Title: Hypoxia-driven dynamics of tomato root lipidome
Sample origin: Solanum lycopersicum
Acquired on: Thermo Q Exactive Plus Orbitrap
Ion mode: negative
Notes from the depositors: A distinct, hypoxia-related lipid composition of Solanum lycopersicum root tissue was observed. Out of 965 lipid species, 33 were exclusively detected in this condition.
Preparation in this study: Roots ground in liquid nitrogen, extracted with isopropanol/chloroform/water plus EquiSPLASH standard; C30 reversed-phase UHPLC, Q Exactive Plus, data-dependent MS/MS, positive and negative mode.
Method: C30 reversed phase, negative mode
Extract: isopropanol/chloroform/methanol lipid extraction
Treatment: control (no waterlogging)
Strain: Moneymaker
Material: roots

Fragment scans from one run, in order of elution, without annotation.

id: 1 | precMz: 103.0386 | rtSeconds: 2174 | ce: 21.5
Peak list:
57.0331 100, 103.0389 32, 59.0486 19, 59.0125 6

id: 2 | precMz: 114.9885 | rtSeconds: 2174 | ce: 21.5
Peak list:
68.9942 100, 99.9242 21, 70.9265 14, 114.9886 9, 71.0124 7, 97.9297 3

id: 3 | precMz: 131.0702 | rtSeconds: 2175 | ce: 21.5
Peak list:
87.0436 100, 131.0702 84, 85.0644 35, 70.9740 34, 113.9248 23, 113.0227 9

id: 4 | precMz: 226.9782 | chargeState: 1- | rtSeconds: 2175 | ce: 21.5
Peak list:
112.9842 100, 68.9942 8

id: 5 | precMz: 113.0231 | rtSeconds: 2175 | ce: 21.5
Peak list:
68.9942 100, 59.0487 2

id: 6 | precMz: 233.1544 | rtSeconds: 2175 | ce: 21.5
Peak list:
233.1550 100, 200.9395 34, 201.9402 34, 138.9988 31, 112.9843 10, 159.8931 9, 158.8920 8, 157.8843 7, 188.9423 6, 200.8664 6,
159.0649 5, 158.8829 3, 201.8650 3, 137.0028 2

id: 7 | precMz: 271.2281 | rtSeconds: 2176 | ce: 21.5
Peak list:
271.2279 100, 112.9842 76, 68.9942 4, 131.1344 2, 158.9229 2

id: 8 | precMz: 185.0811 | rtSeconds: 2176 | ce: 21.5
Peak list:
156.8937 100, 141.0910 68, 140.8987 63, 185.0809 43, 125.0959 19, 123.0796 7, 97.0645 7, 83.0486 4, 167.0702 4, 113.0964 4,
141.0017 4, 163.0207 4, 78.8751 3, 119.9724 3

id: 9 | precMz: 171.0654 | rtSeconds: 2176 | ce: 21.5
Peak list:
112.9843 100, 127.0752 73, 76.9560 44, 171.0651 39, 74.9604 34, 127.1113 14, 102.9555 13, 68.9941 11, 109.0646 10, 83.0488 8,
111.0801 6, 153.0918 5, 117.0076 5, 53.0785 5

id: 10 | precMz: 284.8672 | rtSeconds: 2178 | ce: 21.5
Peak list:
252.8771 100, 112.9841 11, 158.8893 10, 284.8663 5

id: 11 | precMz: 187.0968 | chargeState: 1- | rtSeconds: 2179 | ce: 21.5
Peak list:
187.0969 100, 125.0959 48, 159.8927 25, 158.8919 17, 143.8979 14, 142.8969 11, 70.0566 8, 99.9242 4, 169.0859 3, 126.0987 2,
125.0595 2, 115.9194 2, 116.9269 2, 143.0705 2

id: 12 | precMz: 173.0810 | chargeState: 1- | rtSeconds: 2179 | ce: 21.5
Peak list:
173.0811 100, 111.0802 64, 112.9841 12, 129.0906 9, 78.9531 7, 59.0123 7, 129.0545 6, 71.0795 6, 156.8938 5, 155.8859 4,
71.0836 4, 127.1118 4, 76.9576 3, 129.8781 3

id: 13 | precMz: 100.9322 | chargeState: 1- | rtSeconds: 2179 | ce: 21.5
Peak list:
100.9322 100, 95.0186 3

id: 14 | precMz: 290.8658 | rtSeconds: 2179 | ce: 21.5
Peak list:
258.8757 100, 164.8878 11, 112.9845 5, 290.8656 3

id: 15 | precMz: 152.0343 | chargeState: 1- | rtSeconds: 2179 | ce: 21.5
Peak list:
152.0343 100, 71.0889 7, 108.0443 5, 71.0843 5, 109.0287 5, 78.9576 5, 122.0359 4, 71.0921 4

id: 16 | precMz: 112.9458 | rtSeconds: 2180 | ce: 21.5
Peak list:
68.9942 100, 59.0487 2

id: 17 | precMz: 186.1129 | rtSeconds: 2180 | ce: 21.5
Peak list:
186.1127 100, 125.0959 60, 158.8919 19, 142.8969 13, 112.9841 3, 142.0948 3, 97.0646 2, 169.0861 2, 99.9245 2, 129.0537 2,
159.1775 2, 143.0705 1, 75.0074 1, 119.0332 1

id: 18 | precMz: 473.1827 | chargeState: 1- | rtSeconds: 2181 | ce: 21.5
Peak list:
112.9842 100, 68.9942 10, 386.9467 3, 200.8923 3, 99.1027 3

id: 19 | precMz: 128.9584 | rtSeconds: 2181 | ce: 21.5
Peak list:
85.0280 100, 101.0230 35, 89.0290 14, 69.0816 14, 74.9367 12

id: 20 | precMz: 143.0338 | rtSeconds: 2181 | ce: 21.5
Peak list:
69.9570 100, 69.9612 29, 113.9249 23, 99.0441 15, 61.9868 13, 90.9004 12

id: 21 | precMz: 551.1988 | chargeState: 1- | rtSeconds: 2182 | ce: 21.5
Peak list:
112.9842 100, 68.9942 10

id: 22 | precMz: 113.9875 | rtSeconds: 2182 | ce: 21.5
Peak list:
68.9942 100, 69.9976 93, 113.9876 18, 59.0488 6, 57.0329 4

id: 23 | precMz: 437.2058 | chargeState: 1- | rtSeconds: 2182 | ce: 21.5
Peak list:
112.9842 100, 68.9942 10, 70.0959 4

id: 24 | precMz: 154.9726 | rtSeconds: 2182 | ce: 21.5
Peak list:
112.9842 100, 60.9856 27, 68.9943 21, 58.9899 11, 111.0802 3, 70.9395 3, 154.9733 2, 111.0440 2

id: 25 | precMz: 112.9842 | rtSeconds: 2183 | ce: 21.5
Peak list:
68.9942 100, 112.9842 10

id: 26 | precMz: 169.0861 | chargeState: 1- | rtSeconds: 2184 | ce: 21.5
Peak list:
125.0959 100, 169.0863 38, 125.0594 10, 70.8779 9, 71.0486 8, 97.0643 8, 126.0996 3, 123.0797 3, 154.0658 3, 108.8525 2

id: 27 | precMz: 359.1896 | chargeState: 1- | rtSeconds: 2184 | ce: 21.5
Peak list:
68.8855 100, 68.8898 61, 233.1642 23, 112.9841 13, 295.1829 8, 223.7516 7, 120.0358 6, 94.0269 6, 356.3096 6, 190.8878 6,
185.0687 6

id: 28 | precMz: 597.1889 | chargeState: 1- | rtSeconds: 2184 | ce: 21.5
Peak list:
158.9744 100, 115.9194 46, 100.9323 19, 112.9843 14, 293.2303 3, 286.9048 3, 361.7243 3, 221.1718 2, 115.8362 2, 146.0087 2

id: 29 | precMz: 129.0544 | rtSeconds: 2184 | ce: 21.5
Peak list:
85.0279 100, 129.0542 27, 101.0229 26, 61.9869 26

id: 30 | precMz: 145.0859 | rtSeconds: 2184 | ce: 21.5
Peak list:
115.9193 100, 101.0594 56, 145.0858 51, 83.0487 46, 100.9323 40, 99.0801 34, 116.9190 10, 127.0382 7, 102.0331 6

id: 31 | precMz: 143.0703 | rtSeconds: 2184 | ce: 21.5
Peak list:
143.0702 100, 99.0438 81, 113.9249 51, 130.9063 49, 100.0755 42

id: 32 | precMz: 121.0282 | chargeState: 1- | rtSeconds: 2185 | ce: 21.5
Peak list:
121.0281 100, 69.4288 32, 94.0284 6, 97.2648 3, 82.2879 2, 51.0089 2

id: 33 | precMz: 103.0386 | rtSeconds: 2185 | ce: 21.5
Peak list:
57.0331 100, 103.0387 24, 59.0487 14, 61.9868 8, 82.0355 4

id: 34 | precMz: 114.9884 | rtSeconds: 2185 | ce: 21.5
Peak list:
68.9942 100, 99.9243 30, 114.9884 11, 71.0124 6, 71.0490 5, 97.9294 4, 57.0256 4

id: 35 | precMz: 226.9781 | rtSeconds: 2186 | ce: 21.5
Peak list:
112.9842 100, 68.9942 8

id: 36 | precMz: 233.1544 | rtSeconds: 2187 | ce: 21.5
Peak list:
233.1521 100, 201.9400 38, 200.9393 35, 138.9989 25, 159.8928 10, 112.9842 9, 157.8842 9, 188.9419 7, 158.8926 6, 158.8839 5,
159.0647 3, 200.8658 3, 201.8643 2, 215.1556 2

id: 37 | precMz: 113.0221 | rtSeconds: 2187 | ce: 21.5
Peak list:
68.9942 100, 69.0592 4

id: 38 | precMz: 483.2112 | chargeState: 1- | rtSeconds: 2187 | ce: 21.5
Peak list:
158.9744 100, 112.9843 64, 115.9195 42, 439.4091 13, 62.0702 13, 292.8203 12, 139.9888 12

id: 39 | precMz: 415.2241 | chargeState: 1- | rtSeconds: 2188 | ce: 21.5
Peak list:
375.9439 100, 157.1139 92, 400.9684 86, 397.2350 85, 133.0546 81, 321.3396 79, 300.8353 77, 222.0813 75, 87.1175 69

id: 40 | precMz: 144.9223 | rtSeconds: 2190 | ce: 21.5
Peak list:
115.9193 100, 101.0593 61, 83.0488 46, 100.9322 36, 99.0800 34, 127.0387 7, 116.9191 6, 144.9220 5, 74.8848 4

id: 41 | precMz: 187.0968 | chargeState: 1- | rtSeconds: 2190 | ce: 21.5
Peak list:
187.0968 100, 125.0958 49, 159.8929 22, 158.8918 17, 143.8978 14, 142.8969 10, 70.0550 9, 126.0994 3, 115.9193 2, 99.9243 2,
59.0123 2, 143.0707 2, 100.9319 2, 143.1070 1

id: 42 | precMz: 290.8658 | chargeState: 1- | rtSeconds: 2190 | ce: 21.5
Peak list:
258.8757 100, 164.8877 10, 71.0801 4, 258.8477 4, 71.0841 3, 112.9846 3, 290.8655 3, 258.9040 3

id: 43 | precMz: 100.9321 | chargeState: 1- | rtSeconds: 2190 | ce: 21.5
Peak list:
100.9321 100, 57.0330 6

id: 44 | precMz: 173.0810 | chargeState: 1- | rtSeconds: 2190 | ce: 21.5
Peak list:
173.0809 100, 111.0802 62, 112.9842 8, 129.0906 8, 78.9529 7, 127.1113 6, 156.8937 6, 59.0121 6, 76.9574 5, 129.0542 4,
155.8857 4, 128.8801 3, 129.8779 2, 155.0698 2

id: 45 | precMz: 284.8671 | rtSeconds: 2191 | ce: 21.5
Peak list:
252.8770 100, 112.9846 12, 158.8890 12, 284.8654 6, 53.0009 3, 113.1275 2

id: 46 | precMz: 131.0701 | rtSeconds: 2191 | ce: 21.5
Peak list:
87.0437 100, 131.0701 83, 85.0643 51, 113.9248 11, 59.0121 10, 64.9448 10

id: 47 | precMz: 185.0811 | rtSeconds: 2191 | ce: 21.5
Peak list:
156.8938 100, 140.8987 55, 141.0909 52, 185.0810 38, 125.0956 19, 71.0855 11, 123.0803 9, 71.0897 7, 141.0547 6, 71.0930 5,
171.7865 4, 59.0121 3, 167.0705 3

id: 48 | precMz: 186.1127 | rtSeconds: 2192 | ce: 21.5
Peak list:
186.1127 100, 125.0958 64, 158.8921 21, 142.8971 14, 125.0591 2, 112.9845 2, 169.0857 2, 142.0940 2, 97.0646 2

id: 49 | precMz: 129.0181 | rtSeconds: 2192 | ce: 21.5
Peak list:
85.0280 100, 129.0181 87, 61.9868 35, 101.0229 33

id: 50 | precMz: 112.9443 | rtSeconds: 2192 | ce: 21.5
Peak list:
68.9942 100, 69.0784 2, 59.0487 2

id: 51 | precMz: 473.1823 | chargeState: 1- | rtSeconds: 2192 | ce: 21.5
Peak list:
112.9842 100, 68.9942 11, 401.1576 3

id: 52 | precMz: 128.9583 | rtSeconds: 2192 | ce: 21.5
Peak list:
85.0280 100, 101.0229 19, 61.9868 19

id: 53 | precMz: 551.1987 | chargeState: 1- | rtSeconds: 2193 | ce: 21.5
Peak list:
112.9842 100, 68.9942 11

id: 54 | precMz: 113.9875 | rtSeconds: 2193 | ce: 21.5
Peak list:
68.9942 100, 69.9976 92, 113.9875 19, 59.0486 7, 57.0331 5

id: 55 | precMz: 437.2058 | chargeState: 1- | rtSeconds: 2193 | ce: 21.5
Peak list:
112.9842 100, 68.9942 9, 70.0938 4

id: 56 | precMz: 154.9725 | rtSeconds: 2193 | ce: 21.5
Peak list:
112.9842 100, 60.9856 26, 68.9942 19, 58.9899 11, 111.0436 3, 101.0369 3, 111.0800 3

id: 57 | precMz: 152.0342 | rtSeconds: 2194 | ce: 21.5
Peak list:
152.0342 100, 108.0439 6, 122.0362 5, 78.9574 3, 63.0889 3

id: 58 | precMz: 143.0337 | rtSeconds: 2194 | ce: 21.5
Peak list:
143.0344 100, 99.0436 96, 100.0756 66, 70.1001 59, 108.9915 58

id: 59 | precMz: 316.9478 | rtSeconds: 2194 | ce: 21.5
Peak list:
112.9843 100, 180.9720 39, 71.0886 31, 71.0920 22, 248.9600 20, 71.0834 19, 152.9766 16, 85.9633 10, 66.0289 10, 76.0241 9,
253.0792 9, 108.9687 9

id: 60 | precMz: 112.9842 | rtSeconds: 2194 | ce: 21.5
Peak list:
68.9942 100, 112.9842 9, 59.0487 2

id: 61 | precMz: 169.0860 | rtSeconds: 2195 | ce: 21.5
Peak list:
125.0958 100, 169.0860 50, 71.0486 12, 125.0593 11, 70.8778 10, 97.0644 7, 123.0798 6, 83.0486 3, 81.0333 3

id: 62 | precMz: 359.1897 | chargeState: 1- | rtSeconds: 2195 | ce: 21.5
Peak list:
68.8882 100, 233.1655 19, 112.9843 9, 295.1817 6, 297.9355 4, 58.0481 4, 79.9782 4, 181.0547 3

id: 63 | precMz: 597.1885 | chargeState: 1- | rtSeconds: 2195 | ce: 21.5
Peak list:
158.9744 100, 115.9194 47, 100.9321 18, 112.9842 15, 446.8033 3, 150.1838 2

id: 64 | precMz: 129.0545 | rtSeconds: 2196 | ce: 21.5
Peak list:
85.0280 100, 129.0544 33, 61.9868 28, 101.0226 22

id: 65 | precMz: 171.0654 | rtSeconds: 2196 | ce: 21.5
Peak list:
112.9842 100, 127.0751 67, 76.9560 44, 171.0650 35, 74.9603 34, 68.9942 12, 111.0803 11, 127.1117 10, 109.0643 8, 117.0072 6,
130.8725 5, 102.9550 5

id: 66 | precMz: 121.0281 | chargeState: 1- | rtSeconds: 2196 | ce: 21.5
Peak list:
121.0282 100, 70.2776 14, 94.0283 5, 74.8407 2, 102.4251 2

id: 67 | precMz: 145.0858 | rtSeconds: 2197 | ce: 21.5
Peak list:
115.9194 100, 145.0861 54, 101.0595 54, 83.0488 45, 99.0799 38, 100.9322 36, 116.9195 11, 107.0679 5

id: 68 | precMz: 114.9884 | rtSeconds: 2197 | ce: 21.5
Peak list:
68.9942 100, 99.9243 26, 114.9885 14, 71.0123 8, 97.9300 7, 71.0488 5, 73.8760 3

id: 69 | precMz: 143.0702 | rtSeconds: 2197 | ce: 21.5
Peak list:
143.0705 100, 99.0434 70, 120.1268 53

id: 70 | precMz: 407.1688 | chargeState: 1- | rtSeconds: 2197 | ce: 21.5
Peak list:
112.9842 100, 68.9942 5, 171.1687 4, 290.3551 3

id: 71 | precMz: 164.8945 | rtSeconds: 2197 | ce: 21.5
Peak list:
164.8953 100, 69.9586 29, 121.0281 28, 121.0648 5, 112.9845 3, 98.9330 3, 162.1984 3, 52.0564 2

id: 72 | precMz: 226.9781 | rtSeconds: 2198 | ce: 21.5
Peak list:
112.9842 100, 68.9942 9

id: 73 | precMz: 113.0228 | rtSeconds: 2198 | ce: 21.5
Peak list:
68.9942 100

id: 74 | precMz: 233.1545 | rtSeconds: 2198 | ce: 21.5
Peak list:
233.1523 100, 200.9395 34, 201.9403 31, 138.9988 27, 159.8927 10, 157.8843 9, 112.9842 8, 188.9419 8, 158.8924 8, 158.8839 5,
200.8658 5, 159.0652 3, 175.8873 2, 201.8646 2

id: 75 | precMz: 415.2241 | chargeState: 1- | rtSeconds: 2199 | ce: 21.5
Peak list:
70.4197 100, 70.4152 93, 262.5182 27, 51.8762 26, 74.9628 25, 216.8167 25, 209.8145 24, 78.7767 22

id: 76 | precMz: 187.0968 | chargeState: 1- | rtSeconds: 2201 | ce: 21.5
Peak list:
187.0969 100, 125.0959 42, 159.8929 24, 143.8978 16, 158.8920 15, 142.8970 10, 126.0991 3, 99.9243 2, 169.0861 2, 116.9273 2,
141.1276 1, 143.0708 1, 115.9190 1, 59.0122 1

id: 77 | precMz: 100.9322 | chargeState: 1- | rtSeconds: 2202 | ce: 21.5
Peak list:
100.9321 100, 57.0331 5

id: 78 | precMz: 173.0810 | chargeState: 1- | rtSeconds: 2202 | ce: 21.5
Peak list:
173.0810 100, 111.0801 55, 112.9843 9, 129.0908 8, 78.9530 6, 156.8942 4, 155.8862 4, 59.0124 4, 129.0542 3, 76.9575 3,
129.8783 2, 127.1110 2, 104.9531 2, 111.0437 2

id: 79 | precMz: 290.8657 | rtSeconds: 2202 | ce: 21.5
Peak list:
258.8757 100, 164.8882 12, 258.8474 3, 290.8668 3, 112.9844 2

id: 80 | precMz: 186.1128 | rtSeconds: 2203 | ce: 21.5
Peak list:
186.1127 100, 125.0959 54, 158.8920 18, 142.8971 14, 169.0864 3, 142.0945 2, 97.0644 2, 142.1227 1, 68.9740 1, 112.9828 1

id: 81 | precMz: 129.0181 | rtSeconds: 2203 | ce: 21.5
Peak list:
85.0281 100, 129.0178 49, 101.0228 30, 61.9868 17, 117.8386 15

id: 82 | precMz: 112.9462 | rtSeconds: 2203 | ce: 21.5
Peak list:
68.9942 100, 59.0487 2

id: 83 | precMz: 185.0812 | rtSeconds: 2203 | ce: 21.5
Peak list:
156.8938 100, 140.8986 59, 141.0909 53, 185.0809 38, 125.0958 19, 97.0644 9, 123.0801 6, 113.0959 4, 113.9526 3, 95.9850 3

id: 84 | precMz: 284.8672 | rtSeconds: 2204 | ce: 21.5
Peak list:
252.8770 100, 158.8904 15, 112.9843 10, 192.0507 3, 62.9190 3, 146.1676 3, 129.9529 2

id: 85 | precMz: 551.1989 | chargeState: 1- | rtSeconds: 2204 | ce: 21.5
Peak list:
112.9842 100, 68.9942 10

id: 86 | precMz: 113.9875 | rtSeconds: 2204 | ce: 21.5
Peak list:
68.9942 100, 69.9976 89, 113.9876 19, 57.0330 4, 59.0486 4

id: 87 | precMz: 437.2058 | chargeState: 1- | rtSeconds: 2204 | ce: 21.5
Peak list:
112.9842 100, 68.9942 10, 70.0947 5

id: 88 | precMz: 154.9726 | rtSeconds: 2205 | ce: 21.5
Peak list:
112.9842 100, 60.9856 26, 68.9942 17, 58.9899 12, 70.9395 3, 111.0801 3, 111.0438 2, 154.9727 2

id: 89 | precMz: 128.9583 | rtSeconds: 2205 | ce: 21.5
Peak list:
69.0804 100, 85.0280 35, 101.0227 7, 83.0490 5, 86.9173 4, 99.9245 4

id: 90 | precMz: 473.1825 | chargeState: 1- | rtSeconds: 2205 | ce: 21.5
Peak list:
112.9842 100, 69.0606 65, 68.9941 9, 383.3636 4, 362.3626 3, 225.1636 3, 192.0283 3

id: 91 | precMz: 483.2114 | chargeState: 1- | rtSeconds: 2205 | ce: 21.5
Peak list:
158.9747 100, 112.9845 94, 115.9193 54, 100.9325 25, 73.9320 17, 158.9853 16
